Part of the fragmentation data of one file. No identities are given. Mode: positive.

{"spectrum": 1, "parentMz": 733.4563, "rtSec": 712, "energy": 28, "ions": [[451.2001, 186], [452.2031, 52], [733.4539, 1000]]}

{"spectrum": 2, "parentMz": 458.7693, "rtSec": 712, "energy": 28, "ions": [[122.9243, 1000], [206.8852, 646], [290.8470, 359]]}

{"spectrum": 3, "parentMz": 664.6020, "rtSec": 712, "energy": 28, "ions": [[382.3461, 156], [383.3498, 43], [664.6011, 1000]]}

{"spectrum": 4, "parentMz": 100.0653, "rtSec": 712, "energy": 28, "ions": [[93.0572, 1000]]}

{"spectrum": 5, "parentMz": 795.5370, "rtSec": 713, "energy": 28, "ions": [[795.5362, 1000]]}

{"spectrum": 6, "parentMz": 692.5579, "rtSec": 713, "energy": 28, "ions": [[692.5582, 1000]]}

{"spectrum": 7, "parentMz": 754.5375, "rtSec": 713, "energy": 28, "ions": [[754.5391, 1000]]}

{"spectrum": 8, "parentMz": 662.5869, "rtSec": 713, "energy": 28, "ions": [[98.0963, 30], [380.3302, 326], [381.3335, 79], [382.3456, 35], [662.5857, 1000]]}

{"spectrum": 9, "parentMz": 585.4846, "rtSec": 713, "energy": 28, "ions": [[584.3848, 1000], [585.3881, 470], [585.4838, 801]]}

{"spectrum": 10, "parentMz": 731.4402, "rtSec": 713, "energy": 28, "ions": [[81.2728, 49], [731.4391, 1000]]}

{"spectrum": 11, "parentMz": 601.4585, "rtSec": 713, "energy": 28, "ions": [[309.2565, 69], [601.4570, 1000]]}

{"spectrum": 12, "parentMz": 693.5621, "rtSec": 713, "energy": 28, "ions": [[692.5593, 1000], [693.4774, 971], [693.5632, 801]]}

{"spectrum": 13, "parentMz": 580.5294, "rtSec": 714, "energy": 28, "ions": [[69.0701, 883], [81.0700, 961], [83.0857, 716], [95.0858, 713], [97.1012, 893], [109.1011, 681], [263.2360, 1000], [297.2769, 646]]}

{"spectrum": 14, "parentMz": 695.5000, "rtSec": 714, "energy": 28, "ions": [[77.2792, 48], [695.4983, 1000]]}

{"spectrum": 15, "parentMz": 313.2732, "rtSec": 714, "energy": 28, "ions": [[57.0703, 203], [71.0859, 225], [313.2729, 1000]]}

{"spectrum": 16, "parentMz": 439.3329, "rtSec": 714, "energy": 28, "ions": [[439.2956, 1000]]}

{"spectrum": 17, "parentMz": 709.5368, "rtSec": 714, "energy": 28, "ions": [[709.5381, 1000]]}

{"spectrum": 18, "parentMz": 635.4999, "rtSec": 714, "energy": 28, "ions": [[635.5010, 1000]]}

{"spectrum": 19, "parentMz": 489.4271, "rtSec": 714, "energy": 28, "ions": [[489.4265, 1000]]}

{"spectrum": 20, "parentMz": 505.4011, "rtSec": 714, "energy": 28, "ions": [[505.4002, 1000]]}

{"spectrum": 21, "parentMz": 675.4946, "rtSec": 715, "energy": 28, "ions": [[75.0563, 45], [357.2777, 223], [358.2812, 51], [675.4919, 1000]]}

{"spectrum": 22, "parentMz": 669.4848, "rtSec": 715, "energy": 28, "ions": [[60.0448, 139], [652.6245, 196], [669.4840, 1000]]}

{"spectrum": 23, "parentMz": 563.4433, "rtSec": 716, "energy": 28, "ions": [[282.2780, 274], [563.4418, 1000]]}

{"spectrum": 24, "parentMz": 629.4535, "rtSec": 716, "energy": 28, "ions": [[629.4524, 1000]]}

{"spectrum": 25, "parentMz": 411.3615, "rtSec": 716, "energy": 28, "ions": [[411.3611, 1000]]}

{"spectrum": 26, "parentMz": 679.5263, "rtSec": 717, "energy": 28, "ions": [[397.2703, 39], [679.5249, 1000]]}

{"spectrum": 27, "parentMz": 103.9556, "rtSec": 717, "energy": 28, "ions": [[62.9294, 1000]]}

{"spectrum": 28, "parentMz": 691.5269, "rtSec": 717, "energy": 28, "ions": [[691.5270, 1000]]}

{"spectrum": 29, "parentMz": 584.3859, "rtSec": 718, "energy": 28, "ions": [[584.3855, 1000]]}

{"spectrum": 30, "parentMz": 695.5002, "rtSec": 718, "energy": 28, "ions": [[694.4675, 39], [694.5695, 32], [694.5923, 26], [695.4990, 1000]]}

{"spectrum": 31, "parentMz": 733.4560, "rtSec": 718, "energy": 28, "ions": [[313.2730, 104], [733.4542, 1000]]}

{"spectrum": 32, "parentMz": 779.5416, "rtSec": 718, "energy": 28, "ions": [[86.6177, 47], [779.5419, 1000]]}

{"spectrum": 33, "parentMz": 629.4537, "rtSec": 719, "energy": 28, "ions": [[629.4531, 1000]]}

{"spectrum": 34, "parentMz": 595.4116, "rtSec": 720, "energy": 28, "ions": [[595.4104, 1000]]}

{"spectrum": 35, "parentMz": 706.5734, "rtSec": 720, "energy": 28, "ions": [[705.5411, 66], [706.5727, 1000]]}

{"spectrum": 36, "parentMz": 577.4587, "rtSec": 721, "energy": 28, "ions": [[576.5357, 53], [577.4570, 1000]]}

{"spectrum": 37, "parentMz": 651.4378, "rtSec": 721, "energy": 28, "ions": [[651.4357, 1000]]}

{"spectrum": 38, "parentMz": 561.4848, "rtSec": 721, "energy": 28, "ions": [[561.4841, 1000]]}

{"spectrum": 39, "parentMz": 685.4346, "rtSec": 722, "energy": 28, "ions": [[76.1608, 49], [685.4338, 1000]]}

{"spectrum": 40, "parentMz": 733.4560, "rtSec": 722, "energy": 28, "ions": [[733.4549, 1000]]}

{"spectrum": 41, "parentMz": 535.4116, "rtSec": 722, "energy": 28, "ions": [[535.4109, 1000]]}

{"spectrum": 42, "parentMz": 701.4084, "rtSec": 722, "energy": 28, "ions": [[77.9358, 49], [701.4080, 1000]]}

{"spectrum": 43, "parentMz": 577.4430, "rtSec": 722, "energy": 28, "ions": [[57.0703, 65], [577.4426, 1000]]}

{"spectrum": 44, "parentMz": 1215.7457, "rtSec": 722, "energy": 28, "ions": [[1215.7477, 1000]]}

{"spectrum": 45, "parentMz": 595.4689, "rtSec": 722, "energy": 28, "ions": [[594.4194, 149], [595.4769, 1000]]}

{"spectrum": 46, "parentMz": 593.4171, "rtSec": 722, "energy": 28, "ions": [[593.4155, 1000]]}

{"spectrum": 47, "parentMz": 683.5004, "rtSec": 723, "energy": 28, "ions": [[60.0448, 406], [683.5003, 1000]]}

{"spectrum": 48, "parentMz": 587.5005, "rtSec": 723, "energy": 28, "ions": [[305.2442, 33], [587.4997, 1000]]}

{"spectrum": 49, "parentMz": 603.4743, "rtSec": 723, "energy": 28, "ions": [[67.0540, 59], [603.4731, 1000]]}

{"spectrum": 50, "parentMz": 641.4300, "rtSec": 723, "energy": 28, "ions": [[71.2714, 48], [359.1725, 45], [641.4269, 1000]]}

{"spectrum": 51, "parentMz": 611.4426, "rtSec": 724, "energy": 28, "ions": [[67.9392, 51], [611.4419, 1000]]}
